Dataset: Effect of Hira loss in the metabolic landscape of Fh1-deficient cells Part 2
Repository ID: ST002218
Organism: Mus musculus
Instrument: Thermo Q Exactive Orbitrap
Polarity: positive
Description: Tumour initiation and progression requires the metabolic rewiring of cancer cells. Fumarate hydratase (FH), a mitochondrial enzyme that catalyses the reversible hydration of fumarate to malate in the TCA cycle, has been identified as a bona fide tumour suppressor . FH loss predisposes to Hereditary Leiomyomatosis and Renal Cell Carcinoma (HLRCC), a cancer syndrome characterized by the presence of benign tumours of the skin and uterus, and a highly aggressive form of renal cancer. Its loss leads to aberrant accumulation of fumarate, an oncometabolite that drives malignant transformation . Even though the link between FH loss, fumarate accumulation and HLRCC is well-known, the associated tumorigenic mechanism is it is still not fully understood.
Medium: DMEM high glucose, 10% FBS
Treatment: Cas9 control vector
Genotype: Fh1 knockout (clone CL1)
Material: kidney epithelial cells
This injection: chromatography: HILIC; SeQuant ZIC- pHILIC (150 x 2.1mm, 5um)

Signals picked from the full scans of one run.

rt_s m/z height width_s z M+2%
97 142.086 3.0e5 18 - -
97 89.060 2.6e5 18 - -
97 132.102 2.4e5 14 - -
97 156.102 2.3e5 14 - -
97 154.086 2.2e5 15 - -
97 210.079 2.2e5 9 - -
97 246.133 2.1e5 13 - -
97 126.091 2.0e5 13 - -
98 160.043 1.0e6 9 - -
98 168.123 6.6e5 14 - -
98 158.096 4.5e5 15 - -
98 212.128 4.1e5 15 - -
98 215.139 3.2e5 14 - -
98 186.124 3.0e5 20 - -
98 193.095 2.9e5 15 - -
98 245.149 2.1e5 18 - -
98 255.145 2.1e5 10 - -
98 196.097 2.1e5 9 - -
98 244.154 2.0e5 5 - -
98 244.118 1.9e5 18 - -
98 229.061 1.9e5 10 - -
98 298.274 1.8e5 18 - -
98 125.107 1.7e5 16 - -
98 210.112 1.5e5 13 - -
98 172.110 1.5e5 19 - -
98 219.113 1.4e5 9 - -
98 144.081 1.3e5 17 - -
98 187.108 1.2e5 10 - -
99 194.117 1.1e6 25 - -
99 274.274 4.9e5 19 - -
99 382.200 4.0e5 20 - -
99 131.016 2.1e5 8 - -
99 273.091 1.8e5 13 - -
99 103.131 1.5e5 19 - -
99 129.102 1.2e5 9 - -
101 271.074 8.1e5 10 - -
101 130.086 6.7e5 19 - -
101 172.097 6.3e5 20 - -
101 203.223 2.9e5 24 - -
101 390.223 2.9e5 10 - -
